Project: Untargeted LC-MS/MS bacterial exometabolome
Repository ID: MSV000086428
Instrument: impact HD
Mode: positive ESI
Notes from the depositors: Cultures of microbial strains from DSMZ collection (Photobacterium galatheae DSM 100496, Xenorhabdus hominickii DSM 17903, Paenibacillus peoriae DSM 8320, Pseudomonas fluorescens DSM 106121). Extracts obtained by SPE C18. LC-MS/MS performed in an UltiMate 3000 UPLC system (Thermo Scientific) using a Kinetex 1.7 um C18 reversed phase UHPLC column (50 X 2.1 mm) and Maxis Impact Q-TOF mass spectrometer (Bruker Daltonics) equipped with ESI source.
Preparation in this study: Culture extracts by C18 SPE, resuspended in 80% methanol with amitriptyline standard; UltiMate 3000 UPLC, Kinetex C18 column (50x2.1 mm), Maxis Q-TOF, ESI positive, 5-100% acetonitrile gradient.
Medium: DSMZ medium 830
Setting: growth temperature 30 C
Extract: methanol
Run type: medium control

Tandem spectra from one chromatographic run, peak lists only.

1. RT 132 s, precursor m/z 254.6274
#,mz,I
1,70.014,814
2,84.033,1199
3,86.049,2573
4,98.932,1375
5,110.029,10000
6,116.946,823
7,120.039,758
8,129.065,737
9,132.921,1481
10,150.934,1331
11,157.100,1648
12,162.070,964
13,166.028,1572
14,173.954,1011
15,194.972,1581
16,207.096,849
17,227.090,3350
18,235.095,2045

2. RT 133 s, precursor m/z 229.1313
#,mz,I
1,70.013,10000
2,84.033,439
3,86.049,1169
4,110.029,2377
5,117.016,434
6,130.028,1615
7,132.044,868
8,143.038,1967
9,144.043,478
10,146.025,468
11,154.030,456
12,156.046,1332
13,157.054,456
14,158.063,4001
15,159.060,577
16,168.051,1137
17,170.031,793
18,229.131,623

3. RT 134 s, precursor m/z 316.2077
#,mz,I
1,72.030,7822
2,73.033,410
3,84.033,708
4,86.049,585
5,98.931,386
6,104.991,1195
7,110.028,486
8,116.030,389
9,116.945,314
10,118.046,577
11,129.064,854
12,149.025,2646
13,150.028,334
14,171.118,10000
15,172.122,800
16,173.097,709
17,199.117,1100
18,217.130,2676

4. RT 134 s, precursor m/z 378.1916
#,mz,I
1,70.014,2617
2,72.029,615
3,110.029,660
4,116.030,1344
5,129.063,622
6,136.038,7002
7,137.041,812
8,169.103,787
9,176.052,327
10,182.053,593
11,197.102,513
12,221.078,691
13,233.104,329
14,235.120,1348
15,249.077,363
16,279.116,10000
17,280.120,1403
18,298.081,270

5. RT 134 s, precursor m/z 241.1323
#,mz,I
1,70.014,5742
2,84.031,2522
3,86.049,2032
4,91.008,1173
5,98.931,10000
6,110.031,2830
7,112.045,828
8,116.946,7876
9,120.041,1932
10,129.062,2484
11,130.023,1005
12,134.959,4172
13,136.038,943
14,152.973,1818
15,156.995,1404
16,185.964,2155
17,200.954,844
18,200.988,1710

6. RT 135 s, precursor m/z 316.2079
#,mz,I
1,72.030,9321
2,73.033,608
3,84.033,326
4,86.050,294
5,104.991,682
6,110.029,515
7,116.029,308
8,118.046,612
9,129.064,717
10,149.025,1821
11,150.029,297
12,169.102,317
13,171.118,10000
14,172.121,693
15,173.099,296
16,199.116,1036
17,217.130,2822
18,218.134,276

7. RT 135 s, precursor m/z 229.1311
#,mz,I
1,67.998,704
2,70.013,10000
3,86.013,1058
4,86.048,1042
5,110.029,2207
6,125.033,1740
7,129.064,605
8,130.028,852
9,132.045,899
10,136.038,948
11,136.075,916
12,143.035,830
13,156.046,778
14,158.063,1622
15,168.048,693
16,170.032,654
17,181.069,673
18,227.115,1375

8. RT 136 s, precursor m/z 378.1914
#,mz,I
1,70.013,2737
2,72.030,629
3,86.049,371
4,98.016,302
5,110.029,817
6,116.030,540
7,129.063,582
8,136.038,3618
9,137.040,296
10,165.022,422
11,169.101,876
12,173.097,235
13,182.051,533
14,197.101,375
15,235.122,444
16,279.115,10000
17,280.120,1222
18,281.127,217

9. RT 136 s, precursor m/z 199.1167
#,mz,I
1,70.014,2455
2,72.886,987
3,90.902,1548
4,98.015,1389
5,98.931,10000
6,110.031,832
7,116.945,7002
8,124.073,842
9,132.921,4165
10,134.959,4851
11,142.919,1558
12,150.934,7588
13,152.973,2428
14,154.039,5166
15,155.940,1355
16,168.946,1514
17,169.101,1716
18,197.101,1870

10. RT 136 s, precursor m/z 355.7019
#,mz,I
1,70.013,5742
2,84.033,3013
3,86.049,2864
4,98.931,1917
5,110.031,2812
6,129.064,10000
7,136.040,1814
8,183.120,6396
9,187.081,1600
10,211.120,2812
11,218.125,3159
12,226.131,4658
13,229.130,3276
14,306.130,1661
15,313.094,1888
16,315.186,4329
17,320.179,1754
18,331.104,3230

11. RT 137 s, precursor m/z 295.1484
#,mz,I
1,84.033,130
2,86.049,273
3,91.008,1431
4,92.012,178
5,107.006,117
6,110.028,193
7,118.025,255
8,119.009,1868
9,120.012,205
10,120.040,106
11,121.025,138
12,129.064,188
13,136.038,10000
14,137.042,850

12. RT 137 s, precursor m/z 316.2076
#,mz,I
1,70.014,1163
2,72.030,10000
3,83.997,626
4,84.033,2123
5,86.049,2349
6,104.990,2295
7,110.030,1537
8,116.030,1047
9,118.044,690
10,120.041,1165
11,129.064,2452
12,136.040,962
13,149.025,3965
14,171.118,9697
15,172.121,950
16,173.097,3767
17,199.116,1089
18,217.129,2336

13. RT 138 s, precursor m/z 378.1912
#,mz,I
1,70.013,3281
2,72.030,1228
3,84.033,1134
4,86.049,1521
5,110.030,2468
6,116.030,1858
7,129.063,1912
8,136.038,10000
9,137.041,836
10,159.058,839
11,165.021,844
12,169.103,1015
13,182.051,896
14,197.101,1022
15,221.078,1547
16,235.121,1547
17,279.116,8047
18,280.118,1484

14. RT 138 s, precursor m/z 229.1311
#,mz,I
1,70.013,7207
2,84.033,2188
3,86.012,4929
4,86.049,3948
5,110.030,3079
6,114.014,3220
7,114.050,2744
8,125.032,8872
9,136.077,2561
10,143.038,5542
11,153.068,2408
12,157.056,2323
13,158.063,10000
14,168.049,2339
15,170.036,2615
16,181.067,5498
17,199.117,2832
18,227.115,8223

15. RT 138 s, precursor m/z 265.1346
#,mz,I
1,70.013,594
2,72.030,1971
3,84.033,561
4,86.049,324
5,91.006,196
6,93.026,229
7,103.011,920
8,104.014,152
9,110.029,569
10,112.044,178
11,116.029,1356
12,120.041,10000
13,121.044,650
14,129.063,390
15,136.036,235
16,162.985,145
17,166.054,784
18,175.089,249

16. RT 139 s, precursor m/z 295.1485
#,mz,I
1,70.014,236
2,84.033,326
3,86.049,418
4,91.008,1433
5,98.052,114
6,109.024,103
7,110.029,234
8,116.946,122
9,118.025,204
10,119.009,1815
11,120.013,123
12,121.025,124
13,129.064,264
14,136.038,10000
15,137.042,830
16,194.970,112

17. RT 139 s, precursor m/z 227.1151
#,mz,I
1,70.013,10000
2,86.013,5630
3,86.049,2607
4,91.008,3042
5,110.029,3115
6,114.013,2170
7,125.032,7969
8,130.028,2273
9,136.039,4980
10,136.076,2742
11,143.039,3164
12,153.069,2695
13,158.062,9321
14,168.050,2415
15,170.037,3430
16,181.068,4438
17,188.078,2312
18,227.115,7646

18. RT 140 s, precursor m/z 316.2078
#,mz,I
1,70.013,2166
2,72.029,10000
3,84.033,5396
4,86.049,7280
5,98.931,1290
6,104.990,4111
7,110.029,2820
8,120.041,1956
9,129.063,5127
10,130.027,1266
11,136.039,2158
12,149.025,8345
13,150.030,1205
14,159.080,4941
15,171.119,8198
16,173.098,2482
17,194.973,1493
18,217.129,1747

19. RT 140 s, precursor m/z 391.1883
#,mz,I
1,70.013,1465
2,83.997,848
3,84.034,1770
4,86.049,1138
5,110.029,2396
6,120.041,10000
7,121.046,748
8,129.064,3926
9,136.039,1448
10,148.989,1450
11,158.061,891
12,159.061,668
13,165.070,2971
14,175.090,638
15,186.061,824
16,226.095,956
17,242.058,698
18,276.113,621

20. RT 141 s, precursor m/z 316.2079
#,mz,I
1,70.014,1083
2,72.029,10000
3,84.033,2092
4,86.049,3718
5,98.931,917
6,104.991,1971
7,110.028,2177
8,112.045,772
9,116.946,860
10,118.045,713
11,120.040,1086
12,129.065,3059
13,136.040,1125
14,149.025,5156
15,159.079,772
16,171.118,8379
17,173.098,1412
18,217.131,1899

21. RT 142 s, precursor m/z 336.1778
#,mz,I
1,70.014,651
2,72.029,914
3,83.997,269
4,84.033,1001
5,86.049,1234
6,110.029,1276
7,115.044,214
8,120.041,10000
9,121.042,634
10,129.066,1004
11,136.039,530
12,142.050,216
13,147.079,213
14,150.026,320
15,157.100,399
16,175.089,264
17,219.124,1146
18,292.972,239

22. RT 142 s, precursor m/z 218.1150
#,mz,I
1,84.032,1180
2,86.048,1218
3,98.931,5972
4,110.029,1464
5,116.029,1819
6,116.945,4226
7,120.041,10000
8,130.027,824
9,130.058,727
10,132.922,1543
11,134.960,3186
12,150.935,2512
13,152.972,1643
14,155.940,721
15,158.060,790
16,168.947,936
17,173.953,778
18,175.088,3240

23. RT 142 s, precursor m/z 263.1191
#,mz,I
1,70.013,634
2,84.033,276
3,91.008,103
4,93.024,205
5,98.931,148
6,103.011,1378
7,110.029,428
8,116.030,2288
9,116.944,117
10,117.032,151
11,120.041,10000
12,121.044,729
13,129.064,225
14,134.958,115
15,136.038,126

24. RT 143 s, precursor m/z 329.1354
#,mz,I
1,70.014,522
2,72.029,446
3,83.995,186
4,84.032,451
5,86.049,1114
6,103.010,599
7,110.029,521
8,116.030,988
9,120.041,10000
10,121.044,597
11,129.064,626
12,136.038,1432
13,137.042,210
14,149.025,418
15,165.023,456
16,173.098,225
17,182.052,308
18,185.136,818

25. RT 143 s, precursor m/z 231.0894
#,mz,I
1,70.013,1185
2,84.033,848
3,118.026,473
4,120.040,485
5,125.032,673
6,129.064,510
7,130.027,1990
8,143.037,4329
9,144.045,904
10,146.025,1178
11,154.031,1439
12,156.047,1209
13,157.055,1240
14,158.063,10000
15,159.068,962
16,167.042,566
17,168.049,2871
18,169.056,540

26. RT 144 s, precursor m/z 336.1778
#,mz,I
1,70.013,537
2,72.030,791
3,84.033,562
4,86.048,908
5,110.030,1014
6,120.041,10000
7,121.044,610
8,129.064,1566
9,136.039,1375
10,150.024,269
11,157.101,483
12,170.061,573
13,173.096,301
14,183.120,338
15,189.095,906
16,219.124,2651
17,220.131,322
18,247.123,567

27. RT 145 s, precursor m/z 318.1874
#,mz,I
1,59.990,115
2,72.030,1404
3,84.033,143
4,86.049,1626
5,87.008,424
6,96.036,137
7,110.029,138
8,114.050,1510
9,128.069,287
10,129.065,338
11,132.064,244
12,136.039,229
13,159.080,10000
14,160.083,605
15,173.098,2742
16,174.100,236
17,187.079,320
18,231.148,225

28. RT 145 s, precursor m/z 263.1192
#,mz,I
1,70.014,622
2,84.033,208
3,86.049,155
4,91.008,150
5,93.025,142
6,103.011,1112
7,104.014,249
8,110.029,321
9,116.030,2188
10,117.032,118
11,120.041,10000
12,121.045,745
13,129.065,173

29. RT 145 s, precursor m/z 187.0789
#,mz,I
1,83.012,1154
2,84.033,10000
3,85.035,982
4,86.049,3740
5,102.953,712
6,110.029,638
7,114.048,597
8,115.015,826
9,120.969,1179
10,128.023,581
11,129.063,2382
12,132.966,646
13,138.982,1170
14,140.070,745
15,140.976,1538
16,144.040,548
17,162.988,826
18,180.997,892

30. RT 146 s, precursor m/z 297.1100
#,mz,I
1,70.013,399
2,84.033,632
3,86.049,660
4,91.008,527
5,103.011,968
6,104.011,284
7,110.028,1104
8,112.045,305
9,119.007,372
10,120.041,10000
11,121.044,850
12,129.063,508
13,136.038,2338
14,150.024,310
15,158.062,232
16,164.060,356
17,175.087,211
18,194.970,264

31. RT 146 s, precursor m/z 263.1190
#,mz,I
1,70.013,1594
2,84.034,124
3,91.008,121
4,93.025,160
5,103.011,1349
6,104.014,122
7,110.029,249
8,116.030,2404
9,117.034,111
10,120.041,10000
11,121.044,792
12,129.064,101

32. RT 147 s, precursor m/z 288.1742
#,mz,I
1,70.013,435
2,72.029,2773
3,83.996,294
4,84.033,1196
5,86.049,3157
6,110.030,1005
7,118.046,308
8,120.041,640
9,124.047,500
10,129.064,10000
11,130.029,439
12,130.067,560
13,132.064,506
14,143.081,646
15,156.043,260
16,157.063,591
17,158.061,415
18,235.096,259

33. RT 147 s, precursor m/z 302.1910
#,mz,I
1,72.029,2563
2,84.033,2605
3,86.049,2590
4,110.029,2661
5,129.063,3311
6,130.026,1091
7,143.038,1000
8,143.082,3418
9,144.044,1949
10,146.025,3870
11,157.101,995
12,158.063,7158
13,159.059,2262
14,168.049,1578
15,170.029,1366
16,170.066,1062
17,185.079,1017
18,188.042,10000

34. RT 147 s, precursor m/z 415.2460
#,mz,I
1,70.014,4187
2,72.029,1740
3,84.034,2131
4,86.049,2739
5,110.029,2959
6,120.040,1804
7,129.064,3569
8,136.039,3296
9,155.047,1942
10,157.065,1641
11,158.062,1466
12,169.103,10000
13,171.082,7510
14,186.059,2008
15,197.100,3152
16,199.081,5127
17,217.129,2510
18,314.192,3994

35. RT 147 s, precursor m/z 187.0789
#,mz,I
1,70.011,337
2,71.993,352
3,84.033,10000
4,85.036,728
5,86.049,2922
6,92.999,302
7,96.039,306
8,96.963,526
9,112.071,306
10,114.050,600
11,118.025,395
12,125.031,468
13,129.065,2004
14,138.981,848
15,140.071,492
16,152.109,658
17,162.985,1037
18,180.998,325

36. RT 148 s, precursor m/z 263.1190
#,mz,I
1,70.013,2068
2,71.017,130
3,84.033,178
4,93.023,242
5,103.011,1241
6,110.030,186
7,116.030,1980
8,120.041,10000
9,121.044,822

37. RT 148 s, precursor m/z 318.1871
#,mz,I
1,70.014,497
2,72.029,1237
3,84.033,331
4,86.049,1833
5,87.008,318
6,110.029,530
7,114.050,1322
8,120.041,334
9,127.047,473
10,128.069,243
11,129.064,499
12,132.065,320
13,143.083,379
14,150.027,256
15,159.080,10000
16,160.083,754
17,173.098,1885
18,187.078,308

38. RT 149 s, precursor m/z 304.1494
#,mz,I
1,72.029,1443
2,84.032,881
3,86.049,902
4,110.029,881
5,112.033,435
6,120.039,622
7,129.064,914
8,130.027,489
9,132.043,696
10,143.083,486
11,144.045,1013
12,146.025,3845
13,158.064,1136
14,159.059,1647
15,170.030,634
16,188.042,10000
17,189.046,1160
18,205.071,754

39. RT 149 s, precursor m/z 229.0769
#,mz,I
1,70.015,889
2,84.033,1183
3,110.029,1383
4,115.013,960
5,125.032,5205
6,130.026,1586
7,143.037,3984
8,144.046,897
9,146.024,1097
10,153.067,1038
11,156.047,1022
12,158.063,6577
13,168.048,2407
14,181.068,10000
15,182.069,946
16,183.062,7393
17,184.066,1245
18,229.075,1038

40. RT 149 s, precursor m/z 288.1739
#,mz,I
1,70.014,2040
2,72.030,2417
3,84.033,2573
4,86.049,6064
5,110.029,5356
6,112.046,1644
7,115.045,869
8,120.039,1851
9,129.064,10000
10,130.028,1605
11,132.064,2625
12,136.038,1976
13,143.082,2029
14,156.042,890
15,158.062,979
16,159.061,1146
17,175.088,1136
18,185.075,894

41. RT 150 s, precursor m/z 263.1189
#,mz,I
1,70.013,1008
2,84.032,267
3,91.007,109
4,93.024,141
5,98.931,103
6,103.011,1166
7,104.013,115
8,110.029,371
9,112.045,111
10,116.029,2203
11,117.033,135
12,120.041,10000
13,121.045,661

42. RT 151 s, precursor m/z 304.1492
#,mz,I
1,70.013,707
2,72.030,1394
3,84.033,1136
4,86.049,1725
5,110.029,1698
6,112.034,2458
7,120.041,921
8,129.064,1260
9,130.028,1799
10,132.043,3975
11,132.063,833
12,142.029,753
13,144.045,4023
14,146.024,1210
15,159.059,10000
16,160.062,962
17,170.029,2035
18,188.042,2856

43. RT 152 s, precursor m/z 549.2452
#,mz,I
1,70.013,1744
2,110.029,3267
3,116.030,8838
4,129.064,2054
5,130.012,1569
6,136.038,1451
7,145.026,1366
8,157.028,2087
9,175.041,10000
10,185.026,5059
11,203.039,4478
12,239.091,2373
13,242.055,2942
14,252.087,2024
15,260.068,1348
16,353.144,2708
17,452.219,2966
18,477.714,1526

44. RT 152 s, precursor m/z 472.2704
#,mz,I
1,70.014,2198
2,86.049,3560
3,110.029,1732
4,129.064,2773
5,147.041,1572
6,157.064,5508
7,167.050,7368
8,169.102,2068
9,173.097,3259
10,175.078,1573
11,183.120,1223
12,185.063,10000
13,185.135,1395
14,186.066,1169
15,197.101,1240
16,201.097,1702
17,280.147,3223
18,298.159,3984

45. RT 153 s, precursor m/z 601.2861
#,mz,I
1,86.014,3987
2,86.049,2147
3,127.048,2913
4,129.064,3411
5,136.039,1925
6,143.045,2465
7,143.082,6162
8,155.047,2527
9,171.045,4980
10,171.081,2111
11,189.059,7563
12,197.101,1930
13,242.092,4385
14,245.090,4785
15,516.229,10000
16,516.732,5591
17,599.304,2771
18,599.340,3135

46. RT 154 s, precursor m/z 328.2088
#,mz,I
1,70.013,1847
2,72.030,353
3,84.033,223
4,86.049,687
5,91.008,1093
6,110.029,253
7,119.009,1804
8,120.041,983
9,129.065,291
10,136.039,10000
11,137.042,862
12,146.025,340
13,166.055,229
14,169.101,382
15,183.120,1077
16,215.115,266
17,229.131,4426
18,230.134,529

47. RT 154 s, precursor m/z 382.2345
#,mz,I
1,84.033,400
2,86.049,873
3,110.029,10000
4,111.032,556
5,120.041,1084
6,129.064,1010
7,136.038,2037
8,138.030,608
9,156.044,1043
10,166.029,2395
11,178.104,2345
12,179.107,400
13,190.106,424
14,223.130,2810
15,234.101,2145
16,251.129,3083
17,269.142,4004
18,270.145,483

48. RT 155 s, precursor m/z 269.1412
#,mz,I
1,70.016,396
2,83.011,731
3,84.033,2209
4,86.049,534
5,92.999,649
6,98.015,428
7,103.009,428
8,110.029,10000
9,111.033,1212
10,112.047,595
11,120.041,1526
12,121.046,370
13,129.064,1566
14,130.024,441
15,136.038,505
16,156.043,789
17,157.075,577
18,178.104,428

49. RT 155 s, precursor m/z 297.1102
#,mz,I
1,70.014,676
2,84.033,906
3,86.049,3032
4,91.008,2031
5,104.009,1375
6,110.030,2681
7,112.046,553
8,116.945,758
9,119.008,1841
10,120.040,3535
11,129.065,1205
12,136.039,10000
13,137.042,1313
14,166.055,521
15,173.099,543
16,175.089,850
17,241.107,569
18,276.148,1022

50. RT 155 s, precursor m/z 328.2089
#,mz,I
1,70.013,5820
2,72.030,909
3,86.049,556
4,91.008,1360
5,119.009,1776
6,120.041,992
7,132.064,342
8,136.039,10000
9,137.042,836
10,146.024,316
11,169.102,9160
12,170.106,950
13,183.119,406
14,197.102,1155
15,215.114,1057
16,229.131,3379
17,230.134,325
18,231.147,902

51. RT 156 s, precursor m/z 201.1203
#,mz,I
1,70.014,3110
2,84.033,756
3,86.048,3506
4,95.015,588
5,98.017,483
6,98.931,10000
7,110.019,446
8,112.045,2759
9,115.046,605
10,116.029,463
11,116.945,6611
12,120.043,488
13,130.059,548
14,134.959,4417
15,152.974,1514
16,166.091,583
17,175.089,2343
18,183.120,616

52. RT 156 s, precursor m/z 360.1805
#,mz,I
1,70.013,4609
2,84.032,822
3,86.049,2632
4,98.016,875
5,110.029,1191
6,116.030,908
7,120.041,3289
8,126.016,475
9,129.064,1782
10,136.039,534
11,143.082,745
12,167.087,498
13,213.098,570
14,217.109,1752
15,247.088,476
16,263.119,10000
17,264.122,1216
18,360.181,1344

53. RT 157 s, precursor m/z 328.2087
#,mz,I
1,70.013,8115
2,72.030,1242
3,84.032,519
4,86.049,1956
5,91.008,870
6,110.028,563
7,119.009,1019
8,120.040,943
9,129.064,590
10,136.039,5938
11,169.102,10000
12,170.105,922
13,183.121,570
14,185.137,508
15,197.101,1126
16,215.114,2224
17,229.131,3838
18,231.148,1110

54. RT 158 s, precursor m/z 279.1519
#,mz,I
1,84.033,156
2,86.049,521
3,91.007,172
4,93.024,146
5,98.931,339
6,103.010,1020
7,107.006,885
8,110.029,282
9,116.945,176
10,119.009,221
11,120.041,10000
12,121.044,693
13,129.064,275
14,134.959,146
15,136.039,1616
16,137.043,151
17,171.083,251
18,204.111,259

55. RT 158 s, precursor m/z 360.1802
#,mz,I
1,70.013,4111
2,84.033,1064
3,86.049,2983
4,98.016,618
5,110.030,1587
6,116.029,1511
7,120.041,3503
8,129.064,2423
9,132.064,564
10,136.039,573
11,143.083,547
12,156.042,592
13,166.055,539
14,217.109,2190
15,247.091,750
16,263.120,10000
17,264.123,1287
18,360.182,1243

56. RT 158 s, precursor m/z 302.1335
#,mz,I
1,70.014,392
2,84.033,745
3,86.049,602
4,110.029,1151
5,114.013,584
6,116.031,548
7,120.040,1378
8,125.031,365
9,129.064,1054
10,130.027,1357
11,132.043,4070
12,133.047,431
13,142.029,891
14,144.045,1112
15,159.059,10000
16,160.062,936
17,170.029,1373
18,285.106,373

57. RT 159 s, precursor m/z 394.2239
#,mz,I
1,70.013,634
2,72.030,2942
3,84.033,599
4,86.049,10000
5,87.053,616
6,110.029,761
7,120.040,1293
8,123.005,460
9,129.064,1095
10,136.039,3843
11,165.022,2205
12,166.027,441
13,182.051,2646
14,185.136,9854
15,186.138,840
16,213.134,1066
17,279.117,559
18,281.132,1279

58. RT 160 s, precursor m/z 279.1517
#,mz,I
1,69.018,446
2,83.997,432
3,84.032,518
4,86.049,7314
5,87.053,409
6,91.010,257
7,98.931,489
8,103.010,682
9,107.006,1100
10,110.029,569
11,116.946,346
12,119.008,261
13,120.041,10000
14,121.044,1028
15,129.063,476
16,136.039,1503
17,166.054,776
18,170.029,277

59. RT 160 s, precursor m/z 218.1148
#,mz,I
1,70.013,3223
2,86.049,2401
3,98.931,6899
4,103.011,1843
5,104.989,867
6,110.028,1649
7,112.044,1552
8,115.046,968
9,116.945,4917
10,120.041,10000
11,132.920,2041
12,134.960,3096
13,150.935,2045
14,152.973,1718
15,157.076,1004
16,173.952,1119
17,175.088,2661
18,196.983,821

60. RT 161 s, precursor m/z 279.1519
#,mz,I
1,69.018,312
2,84.032,835
3,86.049,6514
4,87.052,433
5,98.931,781
6,103.011,1118
7,107.007,1071
8,110.029,526
9,116.945,601
10,119.010,435
11,120.041,10000
12,121.043,684
13,129.064,1049
14,132.043,309
15,134.960,278
16,136.038,1348
17,166.055,632
18,170.028,359

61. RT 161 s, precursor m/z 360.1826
#,mz,I
1,70.013,2634
2,86.048,1024
3,104.010,1724
4,110.029,488
5,116.030,543
6,120.041,1202
7,129.064,549
8,132.065,448
9,153.068,1130
10,155.085,342
11,181.068,435
12,183.119,596
13,201.079,933
14,213.098,633
15,217.109,903
16,229.132,10000
17,230.134,1091
18,263.118,889

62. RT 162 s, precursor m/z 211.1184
#,mz,I
1,70.014,3792
2,86.049,2415
3,98.015,3037
4,110.028,583
5,111.986,340
6,114.050,1277
7,127.049,341
8,137.034,441
9,138.091,3948
10,139.095,342
11,153.031,1365
12,154.040,10000
13,155.046,1207
14,155.121,1613
15,183.120,3318
16,184.123,320
17,194.090,438
18,211.119,4866

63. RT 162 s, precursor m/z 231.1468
#,mz,I
1,70.014,857
2,72.030,6553
3,84.034,2817
4,86.049,10000
5,87.052,939
6,110.029,1193
7,120.042,2205
8,130.027,1976
9,132.064,590
10,143.036,1417
11,156.048,823
12,158.063,1240
13,167.042,586
14,169.052,874
15,170.065,857
16,182.067,672
17,184.081,1223
18,186.062,641

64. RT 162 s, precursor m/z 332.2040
#,mz,I
1,72.030,201
2,86.049,4470
3,87.008,261
4,87.052,182
5,105.023,172
6,110.029,147
7,120.041,384
8,121.044,121
9,128.069,1656
10,129.067,262
11,132.064,315
12,149.025,368
13,155.084,113
14,171.119,201
15,173.098,10000
16,174.101,750
17,201.097,240
18,245.163,124

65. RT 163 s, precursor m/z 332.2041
#,mz,I
1,59.990,151
2,72.030,309
3,84.033,179
4,86.049,5176
5,87.008,297
6,87.052,255
7,105.022,178
8,110.029,202
9,120.040,423
10,121.044,202
11,128.069,1692
12,129.066,255
13,132.065,320
14,149.025,386
15,171.118,201
16,173.098,10000
17,174.101,644
18,201.096,322

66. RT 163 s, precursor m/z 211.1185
#,mz,I
1,70.014,3367
2,86.049,2585
3,98.015,2927
4,110.029,1329
5,114.051,2031
6,119.020,565
7,127.048,662
8,138.091,4834
9,139.096,363
10,153.031,856
11,154.040,10000
12,155.044,1085
13,155.121,1389
14,156.045,403
15,166.090,360
16,183.120,3445
17,194.090,602
18,211.118,4910

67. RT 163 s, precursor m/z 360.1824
#,mz,I
1,70.013,3748
2,86.049,3567
3,104.010,2524
4,110.029,1130
5,116.031,911
6,120.041,1908
7,129.064,1164
8,141.067,1421
9,143.083,1428
10,153.069,1203
11,166.054,967
12,183.084,1107
13,201.079,1125
14,212.066,1188
15,213.098,906
16,217.110,1089
17,229.131,10000
18,230.134,980

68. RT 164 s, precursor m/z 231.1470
#,mz,I
1,70.012,1467
2,72.030,4324
3,84.033,3044
4,86.049,10000
5,103.013,1851
6,110.029,1671
7,115.010,937
8,115.045,1124
9,120.041,3801
10,129.062,1952
11,130.026,2756
12,132.064,1022
13,132.920,828
14,143.033,1296
15,167.041,1061
16,170.070,1038
17,181.064,1281
18,184.086,1015

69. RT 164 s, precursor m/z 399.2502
#,mz,I
1,70.014,2754
2,72.029,687
3,84.033,1356
4,86.049,2993
5,110.029,1802
6,116.031,566
7,120.041,1232
8,129.064,2421
9,136.040,1168
10,141.066,571
11,143.082,2360
12,159.058,627
13,183.120,1947
14,185.136,568
15,211.118,553
16,229.131,10000
17,230.135,1199
18,288.184,676

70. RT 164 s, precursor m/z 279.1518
#,mz,I
1,70.013,1210
2,84.032,5708
3,86.048,9341
4,98.931,5396
5,103.012,2006
6,107.009,1254
7,110.029,4370
8,116.945,3154
9,120.041,10000
10,129.064,4741
11,130.026,1387
12,134.959,3271
13,136.038,2729
14,152.974,2216
15,157.076,1155
16,159.061,1265
17,166.055,1171
18,194.974,1381

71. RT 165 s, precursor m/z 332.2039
#,mz,I
1,72.029,159
2,84.033,150
3,86.049,5078
4,87.008,296
5,87.052,375
6,104.990,148
7,105.023,210
8,110.028,294
9,120.040,418
10,128.069,1752
11,129.066,256
12,130.027,204
13,132.064,352
14,136.039,135
15,149.026,706
16,173.098,10000
17,174.101,834
18,201.096,208

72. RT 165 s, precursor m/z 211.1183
#,mz,I
1,70.014,5454
2,71.992,416
3,86.048,2744
4,98.015,2328
5,110.029,1755
6,114.051,3228
7,119.021,743
8,127.048,573
9,137.035,537
10,138.090,5220
11,153.032,1103
12,154.040,10000
13,155.043,1240
14,155.121,1619
15,166.090,876
16,183.120,3477
17,194.091,526
18,211.119,5815

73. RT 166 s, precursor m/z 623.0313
#,mz,I
1,86.049,451
2,129.064,467
3,199.152,672
4,227.151,673
5,289.923,534
6,331.940,901
7,351.948,517
8,393.961,1526
9,413.968,1064
10,415.964,1251
11,455.981,1629
12,457.979,554
13,475.988,1854
14,477.985,3095
15,540.003,8390
16,541.005,974
17,558.013,2924
18,623.032,10000

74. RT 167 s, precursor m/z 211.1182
#,mz,I
1,70.014,5410
2,71.994,1051
3,86.049,753
4,98.015,4138
5,110.022,527
6,114.050,4189
7,127.048,798
8,138.091,7681
9,139.095,579
10,153.031,958
11,154.040,5767
12,155.043,510
13,155.121,1520
14,166.092,438
15,167.122,674
16,183.120,3726
17,194.091,681
18,211.119,10000
